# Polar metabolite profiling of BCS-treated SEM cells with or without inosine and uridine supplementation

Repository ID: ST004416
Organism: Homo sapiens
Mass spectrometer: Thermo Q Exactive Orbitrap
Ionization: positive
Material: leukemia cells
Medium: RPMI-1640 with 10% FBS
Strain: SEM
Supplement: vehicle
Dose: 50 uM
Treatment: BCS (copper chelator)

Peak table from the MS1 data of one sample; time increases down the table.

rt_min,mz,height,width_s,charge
5.32,319.065,9.4e4,28,-
5.32,133.079,6.9e4,10,-
5.32,832.584,6.3e4,8,-
5.34,134.081,2.5e5,21,-
5.34,214.071,1.1e5,39,-
5.34,354.120,9.8e4,21,-
5.34,413.960,9.7e4,14,-
5.34,380.336,9.4e4,60,-
5.34,230.066,7.5e4,9,-
5.34,378.169,6.7e4,17,-
5.36,200.184,8.5e4,54,-
5.36,164.143,8.4e4,7,-
5.36,346.979,7.1e4,22,-
5.36,103.955,5.6e4,14,-
5.38,364.989,7.2e5,53,-
5.38,160.060,1.0e5,32,-
5.38,517.041,9.8e4,30,-
5.38,267.083,9.0e4,20,-
5.38,483.408,6.4e4,10,-
5.40,141.066,2.1e5,28,-
5.40,90.547,1.4e5,16,-
5.40,159.076,1.4e5,21,-
5.40,162.113,6.1e4,13,-
5.42,221.113,3.4e5,8,-
5.42,121.069,2.9e5,37,-
5.42,167.082,7.1e4,15,-
5.42,168.066,6.9e4,27,-
5.44,158.118,1.7e5,32,-
5.46,129.102,4.4e5,31,-
5.46,516.038,3.7e5,39,-
5.46,306.099,2.6e5,17,-
5.46,232.081,2.2e5,37,-
5.46,288.088,7.6e4,9,-
5.46,750.541,6.2e4,9,-
5.48,148.097,3.9e5,27,-
5.48,262.092,1.3e5,60,-
5.48,277.200,8.9e4,36,-
5.48,144.102,8.1e4,12,-
5.48,160.097,7.7e4,30,-
5.48,205.126,7.3e4,16,-
